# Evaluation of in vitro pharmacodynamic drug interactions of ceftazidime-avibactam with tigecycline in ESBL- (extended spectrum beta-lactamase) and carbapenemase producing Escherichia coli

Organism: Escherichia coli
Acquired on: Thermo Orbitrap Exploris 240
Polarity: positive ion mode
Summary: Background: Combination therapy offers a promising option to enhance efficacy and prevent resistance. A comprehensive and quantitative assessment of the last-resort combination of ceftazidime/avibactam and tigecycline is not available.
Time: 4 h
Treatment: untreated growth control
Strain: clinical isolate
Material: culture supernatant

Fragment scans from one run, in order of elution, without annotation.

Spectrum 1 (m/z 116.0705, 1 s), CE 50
 m/z (Th)      Int.
   70.065       100
  116.070        23

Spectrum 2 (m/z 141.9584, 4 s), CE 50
 m/z (Th)      Int.
   70.065       100
   96.081        37
  114.091        24

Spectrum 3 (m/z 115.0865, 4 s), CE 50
 m/z (Th)      Int.
   41.331         5
   56.533         4
   58.151         5
   65.777         4
   70.065       100
   76.233         4
   79.643         5
   81.512         5
   87.324         5
   97.076         6
  115.086        15

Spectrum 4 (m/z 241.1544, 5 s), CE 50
 m/z (Th)      Int.
   70.065       100
   72.081        99
   82.065        72
   86.096        50
  241.156        67

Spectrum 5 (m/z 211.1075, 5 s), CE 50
 m/z (Th)      Int.
   70.065        95
   86.096        25
   98.060       100
  176.087        10

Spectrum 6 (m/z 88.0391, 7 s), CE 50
 m/z (Th)      Int.
   42.034       100
   46.065        62
   65.094        28
   71.890        26
   88.039        56

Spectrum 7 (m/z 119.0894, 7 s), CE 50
 m/z (Th)      Int.
   44.531        62
   56.049        82
   68.453        61
   73.084       100
   83.604        84
   90.268        61

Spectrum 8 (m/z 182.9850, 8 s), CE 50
 m/z (Th)      Int.
   43.904        65
   64.053        55
   70.065       100
   72.080        66
   75.059        68
  100.026        60
  114.103        66
  137.050        60

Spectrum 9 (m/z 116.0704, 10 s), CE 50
 m/z (Th)      Int.
   70.065       100
  116.070        23

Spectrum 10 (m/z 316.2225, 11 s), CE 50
 m/z (Th)      Int.
   59.710        40
   60.090        34
   64.299        37
   64.699        42
   72.081        65
   81.716        33
  199.451        37
  225.310        38
  228.403       100
  228.433        98
  295.979        40

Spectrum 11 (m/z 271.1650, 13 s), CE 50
 m/z (Th)      Int.
   56.959        68
   70.065        63
   75.231        53
  118.701        61
  148.987        51
  228.398        77
  228.424       100

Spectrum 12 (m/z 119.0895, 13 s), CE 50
 m/z (Th)      Int.
   48.388        45
   72.081        43
   73.084       100

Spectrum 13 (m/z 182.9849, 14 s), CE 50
 m/z (Th)      Int.
   52.512        92
   64.207       100
   88.202        87

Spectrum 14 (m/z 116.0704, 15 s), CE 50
 m/z (Th)      Int.
   70.065       100
  116.071        23

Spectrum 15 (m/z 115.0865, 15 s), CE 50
 m/z (Th)      Int.
   41.881         5
   70.065       100
  115.087        11

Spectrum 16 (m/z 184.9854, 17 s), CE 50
 m/z (Th)      Int.
   49.597        99
   70.065       100
  122.735        78
  158.152        83

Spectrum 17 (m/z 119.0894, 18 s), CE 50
 m/z (Th)      Int.
   51.008        45
   67.271        43
   72.081        51
   73.084       100
   92.436        50

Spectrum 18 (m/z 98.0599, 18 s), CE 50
 m/z (Th)      Int.
   70.065       100
   98.060        48

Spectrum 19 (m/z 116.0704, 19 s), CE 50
 m/z (Th)      Int.
   70.065       100
  116.071        22

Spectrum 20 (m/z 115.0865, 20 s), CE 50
 m/z (Th)      Int.
   46.727         4
   70.065       100
  110.137         4
  115.086        10

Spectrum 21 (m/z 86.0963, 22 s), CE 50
 m/z (Th)      Int.
   42.634       100

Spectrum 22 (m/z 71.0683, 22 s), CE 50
 m/z (Th)      Int.
   52.824         7
   71.068       100

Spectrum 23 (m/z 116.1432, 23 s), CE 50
 m/z (Th)      Int.
   70.065       100

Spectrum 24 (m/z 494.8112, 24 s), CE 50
 m/z (Th)      Int.
   54.638        14
   56.155        11
   67.534        12
  117.914        11
  149.405        14
  190.546        13
  228.417       100
  271.896        12

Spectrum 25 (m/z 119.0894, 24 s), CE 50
 m/z (Th)      Int.
   53.771        62
   57.466        62
   68.511        63
   71.440        58
   73.084        91
   74.060        58
   74.839        63
   95.251        66
  119.089       100

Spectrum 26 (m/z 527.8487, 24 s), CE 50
 m/z (Th)      Int.
   63.741        26
   76.179        23
   95.438        25
  120.148        27
  137.765        23
  162.608        25
  228.420       100
  228.449        32

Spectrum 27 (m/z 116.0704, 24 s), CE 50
 m/z (Th)      Int.
   70.065       100
  116.071        22

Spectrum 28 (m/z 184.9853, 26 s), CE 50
 m/z (Th)      Int.
   45.200        83
   47.443        91
   55.082        93
   61.176       100
  104.189       100

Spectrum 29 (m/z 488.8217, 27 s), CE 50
 m/z (Th)      Int.
  212.789        34
  225.761        33
  228.429       100

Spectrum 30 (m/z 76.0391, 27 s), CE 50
 m/z (Th)      Int.
   63.318        33
   76.039       100

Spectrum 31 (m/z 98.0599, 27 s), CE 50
 m/z (Th)      Int.
   70.065       100
   98.060        70

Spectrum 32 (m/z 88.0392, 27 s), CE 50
 m/z (Th)      Int.
   42.034        77
   46.065       100
   58.911        31
   88.039        65

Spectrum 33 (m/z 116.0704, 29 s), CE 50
 m/z (Th)      Int.
   70.065       100
  116.070        22

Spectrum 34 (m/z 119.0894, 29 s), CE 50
 m/z (Th)      Int.
   66.566        37
   73.084       100
  100.742        50

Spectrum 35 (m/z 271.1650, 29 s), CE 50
 m/z (Th)      Int.
   50.845        39
   70.065       100
  228.409        71
  229.566        45
  230.679        50
  261.831        42

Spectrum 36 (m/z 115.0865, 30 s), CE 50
 m/z (Th)      Int.
   59.485         4
   70.065       100
   75.289         4
   89.062         4
  103.332         5

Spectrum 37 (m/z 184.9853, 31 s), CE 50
 m/z (Th)      Int.
   60.085        64
   72.080       100
   72.724        69
   79.719        71
   82.759        76
   96.490        80

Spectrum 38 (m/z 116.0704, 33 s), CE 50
 m/z (Th)      Int.
   70.065       100
  116.071        24

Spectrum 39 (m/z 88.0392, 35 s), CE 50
 m/z (Th)      Int.
   42.034       100
   46.065        61

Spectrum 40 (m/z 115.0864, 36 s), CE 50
 m/z (Th)      Int.
   43.625         5
   55.507         5
   62.576         6
   70.065       100
  115.087         9

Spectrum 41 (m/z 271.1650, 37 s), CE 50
 m/z (Th)      Int.
   58.458        25
   70.065        35
  101.086        33
  112.076        28
  147.452        26
  207.507        24
  208.624        27
  228.422       100

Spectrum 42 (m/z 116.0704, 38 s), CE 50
 m/z (Th)      Int.
   70.065       100
  116.071        21

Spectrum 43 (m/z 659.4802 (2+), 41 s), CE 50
 m/z (Th)      Int.
  177.113        19
  228.403       100
  228.436        60
  242.657         7
  587.293         8
  854.194         8

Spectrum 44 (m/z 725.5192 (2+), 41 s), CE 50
 m/z (Th)      Int.
  177.113         9
  228.393        13
  228.424       100
  231.987         5
  600.234         6
 1239.057         5

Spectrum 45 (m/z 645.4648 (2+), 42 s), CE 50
 m/z (Th)      Int.
  177.112        22
  179.580         5
  183.034         5
  199.125         6
  228.423       100
  898.840         6
 1277.145         6

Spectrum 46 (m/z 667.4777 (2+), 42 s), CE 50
 m/z (Th)      Int.
  177.113        22
  228.395        19
  228.427       100
  459.708         7

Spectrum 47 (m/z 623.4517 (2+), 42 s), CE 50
 m/z (Th)      Int.
  131.070        10
  133.086       100
  175.611         5
  177.112        24
  228.412        86
  237.617         5
  264.494         5
  320.500         4
  343.072        10
  399.137        10
  408.671         5
  455.197        17
  511.265         8
  513.751         5
  881.593         5
 1011.916         6
 1167.568         6

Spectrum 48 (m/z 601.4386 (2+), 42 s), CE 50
 m/z (Th)      Int.
  131.070         7
  133.086       100
  177.111        23
  196.968         4
  199.127         5
  228.405        54
  228.437        23
  310.548         5
  389.240         4

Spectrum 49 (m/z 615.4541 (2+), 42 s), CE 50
 m/z (Th)      Int.
  133.086       100
  152.746         7
  158.849         8
  177.113        31
  214.104         8
  228.402        79
  228.434        69
  330.827         8
  946.600         9
 1058.596         8

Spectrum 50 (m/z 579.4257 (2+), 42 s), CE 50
 m/z (Th)      Int.
  124.081         8
  131.070         8
  133.086       100
  134.089         5
  149.756         5
  177.112        29
  228.396        18
  228.427        84

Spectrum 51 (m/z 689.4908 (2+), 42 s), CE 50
 m/z (Th)      Int.
  149.094         6
  150.414         6
  158.713         7
  158.733         7
  175.095         7
  177.113        31
  228.395        19
  228.425       100
 1207.491         8
